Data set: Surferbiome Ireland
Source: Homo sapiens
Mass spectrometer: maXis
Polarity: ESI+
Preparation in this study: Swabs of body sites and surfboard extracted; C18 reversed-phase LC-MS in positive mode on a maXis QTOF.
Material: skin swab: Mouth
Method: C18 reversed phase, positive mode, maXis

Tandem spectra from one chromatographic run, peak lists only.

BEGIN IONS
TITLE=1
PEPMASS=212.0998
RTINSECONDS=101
86.8636 8
97.0602 6
105.0329 51
109.0665 7
111.0455 8
113.1185 6
133.1023 7
149.0604 100
150.0620 22
151.0706 6
153.0923 6
155.0722 7
177.0538 6
193.0834 6
194.1732 6
195.1246 13
202.0573 6
209.0537 8
END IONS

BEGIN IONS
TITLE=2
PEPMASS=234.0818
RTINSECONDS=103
85.0337 24
105.0336 30
122.8501 32
155.0794 34
157.0885 28
160.1201 26
172.1345 25
173.1662 25
191.0010 32
201.0793 27
203.1071 30
205.0780 27
209.9574 30
215.0981 33
217.1174 35
227.0944 24
229.0306 26
234.0806 100
END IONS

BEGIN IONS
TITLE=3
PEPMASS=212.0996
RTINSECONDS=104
82.8935 7
89.0580 7
105.0332 43
106.0363 14
135.0428 6
135.0774 10
147.0880 8
149.0600 100
150.0317 7
150.0622 15
151.0341 7
151.0679 7
153.0436 6
162.1110 7
180.0688 8
185.0644 6
195.0691 6
195.1242 17
END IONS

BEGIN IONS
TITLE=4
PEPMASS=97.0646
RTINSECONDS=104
85.9270 4
97.0646 100
END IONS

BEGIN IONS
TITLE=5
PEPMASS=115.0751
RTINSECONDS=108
96.0815 30
97.0249 27
97.0654 39
115.0738 100
END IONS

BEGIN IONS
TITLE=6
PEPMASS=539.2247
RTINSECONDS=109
149.0567 8
167.0426 6
209.1313 5
223.0961 8
224.0995 5
225.1094 17
226.1097 6
227.1147 4
256.7365 5
266.1243 5
300.9590 5
328.1736 4
337.1041 100
338.1060 20
339.1488 6
346.1964 5
365.1328 10
366.1358 10
END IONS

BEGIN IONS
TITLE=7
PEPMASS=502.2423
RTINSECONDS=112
99.0799 11
137.0653 17
142.1233 26
154.1203 10
188.1279 100
189.1329 28
190.1422 9
207.1124 8
258.1461 8
267.1240 8
296.0136 8
318.0902 9
320.0929 8
324.1135 8
331.1476 8
369.1444 9
392.8642 12
401.0703 9
END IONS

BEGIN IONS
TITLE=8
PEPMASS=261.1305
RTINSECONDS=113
86.0578 10
113.0699 5
121.1004 6
125.0969 5
127.0832 6
138.0905 7
143.1060 6
167.0684 6
179.0725 6
182.1098 5
209.1574 9
214.9932 5
227.1243 6
242.1057 6
243.1677 6
243.2359 6
244.1234 6
261.1307 100
END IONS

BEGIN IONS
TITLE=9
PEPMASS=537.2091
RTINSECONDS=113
127.0361 5
132.1021 6
143.1108 5
167.0761 7
174.1091 6
223.0912 9
225.1102 30
249.1149 6
253.0270 6
254.1094 6
310.9483 6
337.1067 100
337.6874 7
338.1090 17
338.1953 6
365.1354 9
373.1428 6
416.1300 5
END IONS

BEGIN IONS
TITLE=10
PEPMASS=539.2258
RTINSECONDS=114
186.0826 4
201.0761 4
222.0808 4
223.0948 6
225.1088 23
226.1129 5
241.0946 4
252.1273 4
253.1122 4
289.0377 4
312.0605 5
337.1050 100
338.1085 27
344.0291 4
360.1375 4
365.1310 7
389.1345 4
389.1737 4
END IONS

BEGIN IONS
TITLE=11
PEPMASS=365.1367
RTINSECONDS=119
101.0585 7
103.0526 6
143.1060 6
175.1335 6
181.0810 5
185.0426 6
185.0779 7
187.1007 5
188.1278 7
203.0702 5
209.0768 9
233.0714 6
235.0988 10
251.1236 6
257.0456 6
285.0970 6
345.1026 6
365.1367 100
END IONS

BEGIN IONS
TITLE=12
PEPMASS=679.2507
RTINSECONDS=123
156.0837 5
202.1430 4
239.1487 5
303.1187 5
316.0696 5
325.1599 5
337.1041 43
338.1064 16
339.1093 8
349.3516 5
359.6851 4
365.1367 100
365.2483 7
366.1381 33
367.1339 6
386.2111 5
442.1106 4
497.2064 5
END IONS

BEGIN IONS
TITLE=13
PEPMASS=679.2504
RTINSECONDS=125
124.0405 4
163.0783 8
226.1248 4
233.0764 5
243.1057 4
264.7029 4
323.0375 6
337.1043 65
338.0637 5
338.1061 8
343.1042 4
365.1382 100
365.1878 6
366.1374 25
367.1394 6
378.3058 5
379.1259 5
535.2965 4
END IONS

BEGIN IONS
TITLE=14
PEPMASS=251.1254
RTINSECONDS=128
86.0984 5
111.0750 6
115.0549 5
119.0529 6
120.0810 6
121.0654 5
137.1344 5
149.0958 5
173.0930 5
179.1098 5
205.1378 6
207.0950 6
216.1315 7
217.1446 6
233.1342 5
235.1844 6
249.0899 5
251.1259 100
END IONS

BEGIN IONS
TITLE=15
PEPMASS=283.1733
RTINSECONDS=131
89.0298 51
104.0965 40
109.0541 49
121.0994 91
133.0867 42
155.9743 39
162.0982 51
173.9544 40
177.1134 100
177.1412 46
187.1198 43
209.1183 52
225.0798 47
261.0449 42
265.1388 52
266.1829 39
267.1561 74
281.1337 51
END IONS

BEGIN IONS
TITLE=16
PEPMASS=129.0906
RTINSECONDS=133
83.0855 73
86.0947 24
100.0837 28
102.0943 28
111.0805 72
112.0855 30
129.0885 100
END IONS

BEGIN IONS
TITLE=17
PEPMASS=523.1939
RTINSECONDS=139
115.0379 5
127.0415 6
173.1322 5
187.1001 5
195.0980 8
209.0787 11
251.1283 5
260.1433 5
268.1520 5
283.1491 8
297.1318 5
307.1116 5
337.1061 100
338.1058 27
339.1094 6
339.1417 13
347.1492 8
351.9795 5
END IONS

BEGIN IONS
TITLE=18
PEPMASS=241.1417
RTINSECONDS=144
93.0851 13
99.0446 18
101.0613 13
139.1130 13
143.1075 15
161.1000 11
161.1303 15
163.0732 13
176.1170 12
189.0899 12
189.1236 15
194.0882 15
195.1099 12
205.1291 16
207.1021 16
207.1382 24
225.1482 24
241.1440 100
END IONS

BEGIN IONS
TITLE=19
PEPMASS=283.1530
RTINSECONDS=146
95.0859 8
97.0642 6
123.0463 6
138.0671 5
161.0951 6
183.1186 7
191.1054 8
209.1156 5
209.1574 5
237.1118 6
247.1410 8
249.1139 6
265.1009 5
265.1425 18
266.1442 7
267.1572 6
281.1494 7
283.1518 100
END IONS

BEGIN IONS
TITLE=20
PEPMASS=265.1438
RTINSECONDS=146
93.0679 15
99.0424 20
138.0461 14
147.0759 14
153.1005 14
163.1052 15
173.0616 14
173.0982 16
203.1072 24
211.1087 16
213.1319 14
229.1420 16
233.0856 17
241.1077 15
247.1295 25
248.1606 21
249.1389 23
265.1404 100
END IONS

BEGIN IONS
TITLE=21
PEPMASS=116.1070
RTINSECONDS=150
97.0622 24
116.1073 100
END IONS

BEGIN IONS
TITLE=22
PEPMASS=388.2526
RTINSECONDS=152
133.0879 81
162.2046 37
168.1106 37
173.1287 53
177.1095 58
199.7640 40
207.1394 88
209.1497 36
211.1370 53
225.1531 49
238.1138 35
277.1285 35
316.1683 37
325.1847 36
326.6596 36
371.2321 100
377.2318 40
386.2367 42
END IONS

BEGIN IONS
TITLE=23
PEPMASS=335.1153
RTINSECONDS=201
105.0329 13
127.1123 11
149.0613 13
150.0625 21
160.9913 10
163.0248 8
176.0681 9
197.0116 9
207.0518 10
222.0791 7
225.0637 8
230.0712 100
231.0771 11
265.2141 7
285.0660 25
319.1879 7
333.1718 7
333.2131 7
END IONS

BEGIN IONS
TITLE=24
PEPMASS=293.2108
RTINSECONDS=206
99.0444 47
109.0313 49
109.0695 63
125.0588 47
145.0985 48
153.0898 51
161.0961 64
167.1417 100
191.1411 56
197.0257 47
215.1739 47
219.1372 53
232.1397 55
233.0884 47
241.1539 54
277.1475 64
277.1804 75
291.1605 80
END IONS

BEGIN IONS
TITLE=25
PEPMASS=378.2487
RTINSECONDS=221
95.0478 38
99.0469 46
101.0586 38
107.0482 100
143.1061 44
173.0607 41
185.0603 41
205.1292 36
263.1722 38
276.1235 36
305.1588 43
341.1958 30
343.2099 99
344.2347 63
349.1800 61
359.2187 33
361.1842 94
376.1787 42
END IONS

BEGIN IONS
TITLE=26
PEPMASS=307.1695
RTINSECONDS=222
103.0768 16
107.0479 30
121.1031 14
131.0505 41
133.0623 23
135.0802 22
155.0992 17
173.0963 46
174.1006 29
187.1108 26
205.0154 15
213.1246 22
221.1575 18
245.1161 15
263.0802 21
272.2166 24
291.1992 18
307.1699 100
END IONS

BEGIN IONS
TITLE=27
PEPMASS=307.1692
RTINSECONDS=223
99.0788 47
107.0509 44
137.0994 78
149.1336 54
152.9996 89
161.1076 44
173.0973 63
181.1185 42
227.1422 70
227.1619 54
245.1181 47
265.1460 41
271.1553 41
276.0903 41
289.1736 70
289.2304 65
291.1945 100
307.1686 90
END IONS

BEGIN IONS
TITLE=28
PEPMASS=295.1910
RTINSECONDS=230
122.0647 30
125.0559 42
127.1091 40
129.0966 28
133.0472 29
137.0574 29
161.1346 42
167.1119 31
177.1278 29
191.1189 30
209.1174 100
211.0791 50
235.1292 38
241.0828 38
259.1596 39
261.1860 38
277.1413 41
293.1717 40
END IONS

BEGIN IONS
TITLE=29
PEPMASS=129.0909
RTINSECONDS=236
83.0818 13
84.0813 5
110.0653 13
111.0400 19
129.0902 100
END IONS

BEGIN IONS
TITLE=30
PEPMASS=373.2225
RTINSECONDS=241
90.0608 28
95.9823 32
109.1000 39
121.1035 30
139.0749 50
149.0575 54
149.0918 49
151.1148 29
199.1213 28
223.1356 35
225.1666 29
249.1441 29
339.1871 37
353.2658 31
355.2066 71
357.1954 55
357.2303 28
373.2202 100
END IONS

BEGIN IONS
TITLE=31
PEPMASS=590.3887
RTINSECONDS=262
107.0827 21
118.0874 29
143.1067 23
160.1319 30
207.1338 22
227.1271 37
245.1464 23
261.1131 27
335.1825 22
339.1866 23
349.1658 27
366.1451 23
399.2385 36
435.2075 23
437.2501 23
537.3343 38
553.3413 21
590.3882 100
END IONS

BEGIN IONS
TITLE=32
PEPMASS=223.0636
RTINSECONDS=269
95.0808 15
107.0828 14
117.0658 14
121.1026 21
135.0844 15
143.1056 19
145.0962 16
158.1068 15
165.0873 17
171.9912 14
183.0822 17
185.0834 14
204.1369 15
205.1293 15
207.1013 15
207.1814 15
208.0378 14
223.0634 100
END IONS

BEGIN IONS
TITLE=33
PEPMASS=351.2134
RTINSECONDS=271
95.0922 13
121.0652 15
147.1166 14
150.0606 19
163.0738 13
207.1050 14
263.2040 13
277.1380 19
285.1001 15
296.2245 14
296.6910 14
301.0037 14
301.7836 19
303.1249 13
316.1961 13
331.2451 14
349.2023 29
351.2113 100
END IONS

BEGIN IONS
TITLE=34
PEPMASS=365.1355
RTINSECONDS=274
99.0460 10
99.0780 9
127.1132 10
137.0925 11
159.1055 10
167.0735 10
179.1065 12
199.0902 11
201.0725 10
213.1289 10
225.1454 12
244.0954 12
292.0905 10
296.8524 9
329.2087 11
349.2225 10
363.2172 19
365.1348 100
END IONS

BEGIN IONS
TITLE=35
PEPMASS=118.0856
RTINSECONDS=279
98.9831 10
118.0878 100
END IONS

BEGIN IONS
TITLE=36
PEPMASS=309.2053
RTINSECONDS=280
93.0316 21
93.0705 32
94.9956 20
99.0470 41
101.0708 21
117.0652 18
121.0710 19
121.1071 20
125.0994 20
131.0875 19
147.1146 22
181.0840 27
273.1557 19
274.2157 19
287.0980 22
291.1608 26
291.1962 50
309.2026 100
END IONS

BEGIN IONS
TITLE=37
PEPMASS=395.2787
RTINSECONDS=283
89.0617 44
111.0790 54
129.0514 47
149.0601 51
151.1243 44
161.0939 55
173.1320 69
189.1229 85
249.1868 49
257.2141 52
280.1677 75
295.1524 45
341.2342 65
377.2663 51
378.2628 61
379.2489 76
393.2308 62
395.2733 100
END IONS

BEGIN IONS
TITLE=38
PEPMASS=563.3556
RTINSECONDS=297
123.0817 18
151.1115 17
175.1007 19
189.1134 19
217.1410 17
221.1577 14
227.1210 14
245.1294 23
249.1045 15
257.1480 15
261.1137 15
286.1470 20
311.2053 15
465.2818 19
525.3299 18
529.2983 14
561.3393 58
563.3569 100
END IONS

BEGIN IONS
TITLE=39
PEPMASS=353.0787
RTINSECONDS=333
99.0794 35
148.0853 20
175.1125 23
184.1299 21
209.1718 20
228.0600 22
230.0727 21
231.1141 20
235.0776 20
257.1732 22
274.2669 20
277.2112 20
280.8605 31
283.1404 21
319.2297 22
337.1957 27
351.2074 33
353.0781 100
END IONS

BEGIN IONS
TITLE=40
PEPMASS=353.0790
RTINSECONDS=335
105.0297 22
105.0704 23
116.0701 25
128.1140 26
137.0601 24
159.1184 32
163.0735 23
170.1143 23
183.1040 23
254.1795 24
299.2552 25
307.2758 23
334.3103 24
335.2179 24
340.0775 26
351.2166 51
351.3127 24
353.0803 100
END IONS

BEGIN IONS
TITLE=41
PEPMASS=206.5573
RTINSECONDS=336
105.0336 100
106.8712 21
107.0377 19
115.0786 28
123.0465 25
149.0814 25
151.0783 27
160.9906 24
166.1040 22
175.0681 24
178.9983 22
188.1412 20
190.1232 16
192.1018 25
195.0460 27
196.1289 31
197.0108 15
204.0661 7
END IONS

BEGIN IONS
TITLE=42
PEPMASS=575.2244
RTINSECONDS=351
147.1180 9
155.0132 9
213.1111 8
227.1288 6
227.1629 7
233.0805 6
245.1390 7
261.1108 42
262.1123 9
313.2694 18
337.1037 100
337.1526 8
338.1052 26
339.1079 6
365.1325 11
555.2986 8
557.3265 8
573.3236 8
END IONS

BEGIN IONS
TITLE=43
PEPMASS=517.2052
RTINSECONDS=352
95.0826 6
104.1061 43
105.0351 13
113.0580 9
124.9989 6
149.0591 64
150.0632 9
151.0681 10
184.0732 100
189.1082 6
193.0843 26
221.1396 7
233.0789 12
261.1144 7
307.1157 12
351.1466 10
502.3242 12
515.3296 7
END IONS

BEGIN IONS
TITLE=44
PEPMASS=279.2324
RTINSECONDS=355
81.0676 83
95.0854 43
105.0684 52
124.1138 36
125.0968 46
125.1346 34
134.1051 37
137.1346 34
154.0763 36
165.0859 37
175.1444 40
209.1520 52
223.0791 54
233.1345 36
235.8253 36
251.0656 70
263.1790 42
279.2341 100
END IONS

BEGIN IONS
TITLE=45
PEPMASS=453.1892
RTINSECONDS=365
89.0580 12
95.0477 7
105.0315 11
107.0848 13
145.1008 8
145.1224 8
189.0772 8
211.0994 9
219.1194 8
235.1354 8
295.0738 9
298.1449 9
306.2654 9
313.2675 11
339.2964 8
428.0628 12
437.3435 11
453.1880 100
END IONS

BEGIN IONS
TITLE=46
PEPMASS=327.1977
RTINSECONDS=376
91.0527 64
123.1168 54
135.1145 52
137.0948 48
139.1202 55
171.0134 95
171.0304 100
175.0968 44
185.0197 51
198.1014 51
199.0454 54
205.1918 51
213.0564 89
213.1303 54
223.1634 55
267.1734 88
325.2098 62
327.2009 85
END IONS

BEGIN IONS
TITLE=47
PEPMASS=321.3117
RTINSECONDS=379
83.1040 4
89.0760 4
105.0937 4
111.1414 6
122.1316 4
125.1622 4
133.1229 4
147.1472 7
154.1499 4
167.1108 4
193.2012 4
240.1868 5
263.2952 10
281.3096 4
303.2921 8
319.2368 4
319.2914 6
321.3126 100
END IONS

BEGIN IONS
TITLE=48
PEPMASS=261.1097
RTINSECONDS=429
99.0426 7
139.0782 3
152.9680 11
167.1047 3
170.2025 10
189.1268 8
202.1567 8
207.1388 7
209.1606 8
216.1347 4
226.1880 2
227.1247 8
227.1686 8
239.2505 4
250.1769 3
251.9534 9
261.1119 100
END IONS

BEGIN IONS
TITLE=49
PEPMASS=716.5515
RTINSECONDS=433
132.1015 17
147.1018 18
177.1163 24
227.1272 24
248.1312 21
274.1819 21
337.1042 21
405.3024 28
417.2526 18
511.3224 36
664.4472 18
699.5196 18
713.4548 20
713.4677 17
713.4880 24
713.5413 20
714.4628 25
716.5491 100
END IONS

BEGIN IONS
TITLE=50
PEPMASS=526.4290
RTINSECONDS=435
107.0725 10
131.0685 14
133.0856 18
144.0898 11
177.1131 10
184.0751 14
188.1027 9
198.0986 9
221.1371 11
239.1485 9
269.2290 9
271.2629 14
327.2043 18
509.4052 48
510.4057 28
511.4035 13
524.4164 11
526.4306 100
END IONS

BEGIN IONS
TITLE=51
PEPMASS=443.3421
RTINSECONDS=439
97.0996 4
149.0636 7
160.0726 5
175.1339 7
233.0783 6
245.1529 7
270.1514 4
273.1854 6
285.1872 5
288.2748 6
299.2621 8
363.3933 5
405.3343 5
425.3387 5
427.3230 6
441.3473 6
441.3761 4
443.3365 100
END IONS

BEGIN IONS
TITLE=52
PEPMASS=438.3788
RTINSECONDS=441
85.0999 16
99.1197 18
127.0162 21
133.0856 61
155.0126 56
183.0421 59
201.0537 39
239.1494 52
313.2738 71
316.2962 25
383.3378 17
412.7477 16
421.2660 26
421.3488 100
422.2679 21
422.3647 39
423.2459 22
438.3778 29
END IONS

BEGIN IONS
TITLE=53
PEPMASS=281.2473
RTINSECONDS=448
91.0538 48
97.0983 63
99.0820 49
111.1177 60
112.1145 35
123.1125 37
147.1186 36
151.1514 41
154.1279 38
157.1185 38
161.1304 43
163.1488 40
175.1464 49
181.1775 43
246.2234 42
263.2379 100
264.2376 40
281.2505 80
END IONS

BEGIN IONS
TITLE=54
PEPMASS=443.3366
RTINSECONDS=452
111.1171 10
133.1026 15
139.1144 10
143.0801 10
175.1470 10
179.1819 10
223.1366 10
257.1864 11
285.1849 11
359.0336 10
386.2154 11
389.1689 13
407.3338 11
423.3256 22
424.3354 12
428.3434 12
441.3441 22
443.3368 100
END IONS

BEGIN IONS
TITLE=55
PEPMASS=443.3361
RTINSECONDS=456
95.0838 16
105.0316 8
111.1148 9
125.0544 9
173.1296 10
201.1656 13
211.1486 9
271.2041 11
407.3211 9
411.3300 11
423.3251 17
423.3635 23
424.3726 11
425.3079 9
425.3899 9
441.3287 30
441.3671 26
443.3315 100
END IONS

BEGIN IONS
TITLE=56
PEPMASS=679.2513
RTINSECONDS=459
157.0986 3
183.0957 3
184.0734 3
188.1465 3
212.1377 3
256.1734 3
261.7585 3
295.2256 4
337.1045 52
337.1727 3
338.1067 16
355.2578 3
365.1362 100
366.1367 30
367.1401 4
454.2213 3
676.4824 3
677.4778 5
END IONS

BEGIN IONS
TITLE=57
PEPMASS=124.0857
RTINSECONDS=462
112.0536 8
124.0856 100
END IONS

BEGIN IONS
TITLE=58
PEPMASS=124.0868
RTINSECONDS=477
123.0574 8
123.0883 15
123.1052 9
123.1324 6
124.0384 17
124.0857 100
124.1248 2
END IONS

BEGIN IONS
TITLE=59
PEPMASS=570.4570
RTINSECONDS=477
87.0398 12
96.0894 18
133.0857 30
177.1115 25
191.1302 12
191.1824 12
257.1784 16
281.1772 14
290.0830 12
299.1433 16
313.2713 23
371.2228 28
508.3582 12
552.4156 13
553.4299 38
554.4325 22
555.3886 12
570.4529 100
END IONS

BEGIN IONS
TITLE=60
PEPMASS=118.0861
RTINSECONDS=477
93.5095 23
118.0868 100
END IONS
